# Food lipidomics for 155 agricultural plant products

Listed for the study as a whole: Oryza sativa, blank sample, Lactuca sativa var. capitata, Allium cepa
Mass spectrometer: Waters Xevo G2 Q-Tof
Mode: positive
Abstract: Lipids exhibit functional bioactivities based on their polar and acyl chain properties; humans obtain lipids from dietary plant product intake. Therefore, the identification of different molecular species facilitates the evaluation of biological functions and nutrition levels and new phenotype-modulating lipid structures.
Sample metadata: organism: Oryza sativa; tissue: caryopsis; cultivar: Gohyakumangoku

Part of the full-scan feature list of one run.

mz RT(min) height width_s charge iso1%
229.142 10.88 8.4e2 9 - -
986.776 10.89 1.3e3 8 - -
1103.000 10.89 1.1e3 3 - -
976.877 10.89 8.5e2 9 - -
111.096 10.89 6.2e2 6 - -
902.811 10.90 9.0e2 8 - -
155.105 10.90 7.7e2 8 - -
213.114 10.91 6.5e2 7 - -
215.123 10.91 6.5e2 8 - -
876.782 10.91 6.2e2 17 - -
103.113 10.93 1.0e3 34 - -
327.010 10.93 8.1e2 4 - -
129.103 10.94 1.4e3 28 - -
183.103 10.94 8.8e2 16 - -
179.107 10.95 6.2e2 6 - -
980.852 10.95 5.9e2 10 - -
129.106 10.96 8.0e2 10 - -
227.128 10.97 1.3e3 7 - -
371.313 10.97 1.1e3 19 - -
171.135 10.97 7.6e2 4 - -
413.267 10.97 6.1e2 8 - -
420.319 10.98 1.4e3 18 - -
1017.888 10.99 1.8e3 4 - -
444.405 10.99 1.0e3 11 - -
1039.955 10.99 6.8e2 3 - -
399.336 11.00 1.3e3 3 - -
449.338 11.00 1.1e3 10 - -
252.188 11.01 9.2e2 3 - -
102.091 11.01 6.1e2 8 - -
1033.845 11.01 1.3e3 3 1 55
171.149 11.01 9.4e2 11 - -
288.179 11.02 6.3e2 5 - -
260.148 11.03 9.6e2 2 - -
188.961 11.04 1.2e3 5 - -
900.789 11.04 9.8e2 5 - -
111.092 11.04 6.9e2 8 - -
876.804 11.04 6.0e2 7 - -
371.320 11.05 7.7e2 3 - -
1028.963 11.05 7.1e2 4 - -
155.105 11.05 6.3e2 9 - -
327.076 11.05 5.9e2 14 - -
183.105 11.06 6.4e2 3 - -
193.142 11.07 9.8e2 15 - -
901.802 11.07 7.2e2 6 - -
167.106 11.07 5.9e2 6 - -
979.859 11.08 1.1e3 4 - -
444.397 11.08 1.0e3 4 - -
413.258 11.08 9.7e2 2 - -
976.934 11.08 1.1e3 2 - -
995.847 11.08 7.6e2 1 - -
1006.877 11.08 7.2e2 2 - -
135.102 11.08 7.1e2 1 - -
147.931 11.09 1.7e3 4 - -
190.959 11.09 1.4e3 31 - -
876.791 11.09 8.1e2 6 - -
1041.947 11.09 1.1e3 2 - -
450.357 11.09 7.9e2 2 - -
309.223 11.09 5.9e2 3 - -
433.323 11.10 7.7e2 1 - -
229.145 11.10 7.1e2 3 - -
166.954 11.10 6.5e2 1 - -
151.096 11.10 1.1e3 15 - -
1042.962 11.10 6.8e2 3 - -
400.347 11.10 6.0e2 1 - -
976.909 11.11 1.6e3 10 - -
205.087 11.11 7.6e2 3 - -
207.159 11.11 6.6e2 9 - -
371.313 11.11 6.3e2 4 - -
1041.927 11.12 1.2e3 1 - -
902.795 11.12 9.1e2 2 1 55
103.116 11.12 8.4e2 5 - -
1128.069 11.12 7.4e2 3 - -
280.165 11.13 8.6e2 4 - -
169.086 11.14 9.7e2 32 - -
428.380 11.14 7.0e2 20 - -
227.132 11.14 6.9e2 3 - -
1078.999 11.15 6.0e2 8 - -
228.199 11.16 1.8e3 7 - -
1127.056 11.16 1.4e3 7 1 74
1033.946 11.16 8.9e2 10 - -
1032.951 11.16 7.3e2 3 - -
983.836 11.17 1.7e3 8 - -
449.334 11.17 1.2e3 4 - -
1078.987 11.17 9.8e2 5 1 55
237.170 11.17 9.3e2 14 - -
877.806 11.17 6.6e2 10 - -
977.920 11.19 1.2e3 9 - -
195.126 11.21 8.3e2 3 - -
393.293 11.21 6.6e2 7 - -
128.110 11.22 7.2e2 7 - -
114.091 11.22 7.1e2 12 - -
716.525 11.22 6.3e2 8 - -
992.932 11.23 1.3e3 8 - -
1017.971 11.23 8.6e2 7 - -
213.111 11.23 8.0e2 5 - -
1105.020 11.25 9.6e2 7 1 62
1120.026 11.25 8.3e2 8 - -
211.135 11.25 7.8e2 21 - -
874.783 11.25 7.5e2 6 - -
1044.955 11.26 8.3e2 6 - -
309.227 11.26 8.2e2 9 - -
1058.966 11.28 1.1e3 4 - -
171.132 11.28 6.7e2 8 - -
902.820 11.30 6.4e2 9 - -
995.886 11.31 1.5e3 11 - -
989.146 11.31 8.8e2 5 1 25
193.151 11.31 7.7e2 3 - -
477.366 11.31 5.9e2 6 - -
903.809 11.32 7.6e2 5 - -
449.342 11.32 7.0e2 4 - -
1002.958 11.33 1.4e3 10 - -
1010.848 11.33 1.2e3 5 - -
173.080 11.34 7.5e2 4 - -
420.326 11.34 1.2e3 3 - -
1010.871 11.34 9.5e2 6 - -
1058.955 11.34 8.6e2 7 - -
444.403 11.34 6.8e2 9 - -
193.142 11.37 1.2e3 11 - -
251.191 11.40 1.1e3 3 1 23
1028.959 11.40 9.7e2 9 - -
195.121 11.40 5.9e2 7 - -
1035.873 11.41 1.2e3 8 1 99
171.150 11.41 1.1e3 13 - -
994.863 11.41 8.6e2 4 - -
1059.992 11.41 6.0e2 6 - -
103.111 11.42 1.1e3 3 - -
227.200 11.42 5.9e2 5 - -
900.793 11.44 1.2e3 6 1 43
898.781 11.44 1.1e3 4 1 67
309.234 11.45 6.1e2 5 - -
241.153 11.45 6.0e2 6 - -
279.162 11.46 1.4e3 10 - -
251.187 11.47 1.6e3 5 - -
1057.003 11.47 9.6e2 2 - -
1042.990 11.47 6.0e2 7 - -
115.076 11.48 6.0e2 2 - -
399.346 11.49 1.2e3 23 - -
211.137 11.49 6.8e2 10 - -
171.149 11.50 8.7e2 5 - -
229.145 11.50 6.4e2 6 - -
477.370 11.50 6.0e2 3 - -
420.321 11.51 1.4e3 6 - -
227.129 11.52 1.1e3 28 - -
1043.967 11.52 9.9e2 6 - -
874.785 11.52 9.2e2 3 - -
255.160 11.52 8.7e2 2 - -
371.320 11.52 7.6e2 4 - -
293.187 11.52 6.3e2 4 - -
877.797 11.52 7.5e2 4 - -
1018.941 11.52 6.8e2 2 - -
288.178 11.53 6.2e2 2 - -
187.131 11.53 6.1e2 2 - -
981.870 11.53 8.1e2 3 1 70
902.824 11.53 5.9e2 3 - -
1042.961 11.54 8.6e2 1 - -
195.125 11.54 6.9e2 16 - -
413.270 11.54 6.3e2 8 - -
211.094 11.54 6.1e2 2 - -
193.147 11.55 1.1e3 6 - -
1028.943 11.55 7.8e2 2 - -
211.133 11.55 6.9e2 1 - -
167.032 11.55 6.1e2 3 - -
1066.973 11.55 5.9e2 4 - -
902.798 11.55 8.8e2 3 - -
153.094 11.55 6.3e2 4 - -
237.171 11.56 7.5e2 4 - -
151.099 11.56 1.1e3 9 - -
1005.932 11.56 7.5e2 4 - -
517.295 11.56 5.9e2 2 - -
188.959 11.57 1.5e3 28 - -
1008.873 11.57 6.0e2 3 - -
1082.997 11.57 5.9e2 2 - -
190.959 11.58 1.5e3 4 - -
449.338 11.58 8.9e2 13 - -
413.264 11.58 8.5e2 5 - -
157.088 11.58 7.2e2 3 - -
199.172 11.58 8.2e2 3 - -
1066.944 11.59 7.3e2 2 - -
195.124 11.59 7.0e2 3 - -
275.168 11.59 6.3e2 2 - -
211.093 11.60 6.6e2 2 - -
169.089 11.60 1.0e3 6 - -
1045.908 11.60 9.4e2 2 - -
205.086 11.60 6.4e2 22 - -
207.167 11.60 6.0e2 2 - -
117.094 11.60 5.8e2 3 - -
420.318 11.60 1.6e3 22 - -
1081.972 11.60 6.4e2 6 - -
413.281 11.61 6.9e2 2 - -
151.095 11.61 1.1e3 2 - -
898.773 11.61 9.3e2 2 - -
181.122 11.61 8.5e2 2 - -
876.799 11.61 6.9e2 5 - -
1082.979 11.62 7.9e2 5 - -
372.309 11.62 7.7e2 2 - -
123.084 11.62 6.3e2 2 - -
102.094 11.62 6.2e2 4 - -
517.301 11.63 5.9e2 2 - -
309.224 11.63 6.3e2 5 - -
171.149 11.64 1.3e3 13 - -
195.118 11.64 1.1e3 1 - -
193.144 11.64 1.0e3 3 - -
211.135 11.64 1.0e3 4 - -
874.774 11.64 6.3e2 4 - -
900.795 11.64 6.5e2 5 - -
169.087 11.65 1.3e3 3 - -
166.958 11.65 7.6e2 2 - -
164.962 11.65 6.2e2 4 - -
1044.961 11.65 6.0e2 2 - -
338.339 11.65 5.9e2 9 - -
167.108 11.65 8.9e2 3 - -
413.270 11.65 8.7e2 6 - -
716.522 11.65 5.9e2 2 - -
371.314 11.66 1.1e3 3 - -
836.769 11.66 6.0e2 3 - -
237.173 11.67 8.5e2 3 - -
195.125 11.67 7.8e2 1 - -
902.810 11.67 6.9e2 1 - -
153.093 11.67 6.2e2 2 - -
1054.974 11.67 6.2e2 2 - -
399.351 11.68 1.3e3 3 - -
193.147 11.68 1.2e3 2 - -
255.161 11.68 6.9e2 4 - -
1041.944 11.68 1.3e3 3 - -
185.121 11.68 6.4e2 1 - -
201.111 11.69 7.0e2 7 - -
155.111 11.70 6.6e2 7 - -
1028.952 11.70 9.1e2 4 - -
195.122 11.70 6.8e2 3 - -
449.337 11.71 8.7e2 6 - -
199.172 11.71 8.6e2 7 - -
171.099 11.71 6.9e2 3 - -
116.110 11.71 5.9e2 3 - -
964.933 11.72 9.1e2 2 - -
151.099 11.73 1.3e3 3 - -
157.086 11.73 9.2e2 3 - -
965.921 11.73 7.4e2 2 - -
213.115 11.73 6.3e2 3 - -
413.261 11.73 7.7e2 6 - -
428.380 11.73 7.1e2 2 - -
1030.953 11.74 8.4e2 2 - -
253.141 11.74 6.4e2 3 - -
420.322 11.74 1.5e3 4 - -
444.401 11.74 1.1e3 5 - -
1028.956 11.74 9.0e2 5 - -
309.222 11.74 8.6e2 2 - -
185.118 11.74 6.0e2 17 - -
399.345 11.74 1.1e3 6 - -
237.179 11.74 6.2e2 2 - -
251.165 11.75 7.6e2 3 - -
201.114 11.75 7.3e2 4 - -
283.161 11.75 7.6e2 2 - -
874.781 11.75 6.4e2 6 - -
441.296 11.76 6.1e2 3 - -
964.914 11.77 9.5e2 5 - -
155.108 11.77 7.3e2 4 - -
157.090 11.77 6.3e2 3 - -
117.094 11.78 6.2e2 9 - -
280.164 11.78 6.1e2 5 - -
169.089 11.79 8.9e2 7 - -
1032.976 11.79 8.2e2 4 - -
993.925 11.79 9.8e2 3 - -
207.159 11.79 6.6e2 12 - -
995.894 11.80 1.5e3 7 - -
227.131 11.80 1.2e3 10 - -
111.081 11.80 9.5e2 5 - -
211.136 11.81 8.3e2 14 - -
1060.978 11.81 7.2e2 6 - -
195.127 11.81 7.2e2 9 - -
205.090 11.81 6.7e2 8 - -
371.313 11.82 9.4e2 13 - -
399.337 11.82 7.5e2 7 - -
996.888 11.83 9.2e2 7 - -
167.108 11.83 7.0e2 7 - -
1031.964 11.85 1.7e3 9 - -
103.112 11.86 1.4e3 8 - -
129.104 11.89 1.5e3 31 - -
1037.884 11.89 1.2e3 11 1 74
444.408 11.90 6.8e2 10 - -
1044.986 11.90 6.2e2 9 1 71
1058.986 11.91 1.4e3 8 1 67
996.912 11.91 6.1e2 3 - -
151.097 11.92 9.0e2 12 - -
193.146 11.93 1.1e3 16 - -
1044.973 11.93 7.8e2 5 - -
229.145 11.93 6.2e2 7 - -
1022.901 11.95 1.2e3 4 - -
227.129 11.95 9.5e2 7 - -
428.381 11.95 8.4e2 3 - -
107.971 11.95 7.1e2 2 - -
393.284 11.96 7.1e2 6 - -
1043.975 11.98 1.3e3 3 - -
420.316 11.99 1.4e3 13 - -
195.127 11.99 1.1e3 5 - -
1195.126 11.99 1.0e3 4 - -
413.270 11.99 7.2e2 7 - -
517.294 11.99 6.4e2 9 - -
875.791 12.00 7.7e2 3 - -
900.807 12.00 6.2e2 4 - -
173.081 12.01 7.3e2 3 - -
427.373 12.02 1.4e3 3 1 38
190.963 12.02 1.0e3 4 - -
251.133 12.02 8.1e2 2 - -
190.959 12.02 1.6e3 32 - -
444.417 12.02 7.8e2 2 - -
156.110 12.02 6.9e2 5 - -
239.126 12.03 1.0e3 3 - -
169.086 12.03 8.4e2 16 - -
195.123 12.03 6.5e2 2 - -
103.117 12.04 1.2e3 2 - -
253.143 12.04 6.4e2 1 - -
171.150 12.05 1.3e3 12 - -
211.131 12.05 8.0e2 2 - -
125.102 12.05 5.9e2 3 - -
427.379 12.05 1.7e3 5 1 40
193.144 12.05 1.1e3 7 - -
169.090 12.05 8.3e2 3 - -
199.171 12.05 6.0e2 11 - -
420.321 12.05 1.8e3 5 - -
207.160 12.05 8.2e2 7 - -
1021.899 12.06 1.7e3 3 - -
413.271 12.06 8.0e2 2 - -
1084.993 12.06 6.8e2 7 - -
209.121 12.06 6.0e2 3 - -
155.107 12.06 6.8e2 9 - -
139.076 12.06 6.1e2 4 - -
399.349 12.07 1.2e3 5 - -
436.338 12.07 6.7e2 2 - -
255.197 12.07 6.0e2 2 - -
157.086 12.07 9.7e2 1 - -
874.757 12.07 7.2e2 2 - -
876.799 12.07 6.6e2 2 - -
205.090 12.08 9.0e2 3 - -
211.135 12.08 8.1e2 6 - -
205.086 12.09 6.8e2 8 - -
1048.912 12.09 7.2e2 5 - -
188.963 12.09 1.3e3 3 - -
399.344 12.09 1.3e3 7 - -
1047.924 12.09 1.0e3 4 - -
413.265 12.09 7.8e2 2 - -
293.185 12.09 6.5e2 2 - -
251.181 12.10 1.3e3 2 - -
1085.014 12.10 8.0e2 2 - -
1020.002 12.10 6.6e2 2 - -
449.333 12.11 8.7e2 3 - -
477.369 12.11 8.9e2 1 - -
371.323 12.11 6.4e2 2 - -
1045.968 12.12 7.3e2 5 - -
1083.998 12.12 7.3e2 4 - -
171.133 12.12 6.7e2 5 - -
209.121 12.12 6.0e2 2 - -
338.347 12.13 6.5e2 1 - -
1063.903 12.13 8.9e2 3 - -
171.101 12.13 7.5e2 2 - -
169.087 12.14 1.1e3 4 - -
876.798 12.14 1.1e3 2 - -
450.352 12.14 8.5e2 5 - -
309.226 12.14 8.2e2 1 - -
371.315 12.15 9.3e2 6 - -
449.343 12.15 5.9e2 3 - -
269.132 12.15 8.2e2 2 - -
183.101 12.15 6.9e2 2 - -
213.113 12.15 6.3e2 3 - -
1083.977 12.16 1.1e3 1 - -
139.050 12.16 7.2e2 2 - -
338.334 12.16 6.5e2 4 - -
167.036 12.16 6.3e2 2 - -
444.412 12.16 8.6e2 2 - -
229.142 12.16 6.0e2 1 - -
1047.915 12.16 6.9e2 1 - -
902.818 12.17 8.9e2 3 - -
155.105 12.17 6.5e2 2 - -
255.155 12.17 6.4e2 3 1 28
393.292 12.17 6.6e2 3 - -
169.084 12.18 8.2e2 2 - -
293.171 12.18 6.6e2 2 - -
114.095 12.18 6.1e2 2 - -
193.143 12.19 8.9e2 2 - -
237.172 12.19 7.5e2 2 - -
444.405 12.19 6.9e2 3 - -
393.292 12.19 6.5e2 6 - -
449.358 12.20 8.6e2 2 - -
155.110 12.20 7.6e2 2 - -
1004.948 12.20 1.0e3 5 - -
193.145 12.20 9.7e2 2 - -
114.092 12.21 8.2e2 2 - -
205.090 12.21 6.1e2 3 - -
211.132 12.22 6.8e2 4 - -
183.101 12.22 7.5e2 5 - -
181.123 12.22 6.1e2 3 - -
169.085 12.23 1.0e3 3 - -
102.092 12.23 6.9e2 5 - -
123.082 12.23 6.8e2 3 - -
225.112 12.24 6.2e2 3 - -
902.816 12.25 8.1e2 3 - -
1032.002 12.25 7.3e2 1 - -
151.099 12.25 1.2e3 2 - -
107.072 12.25 8.7e2 1 - -
205.088 12.25 6.0e2 5 - -
207.160 12.26 7.4e2 3 - -
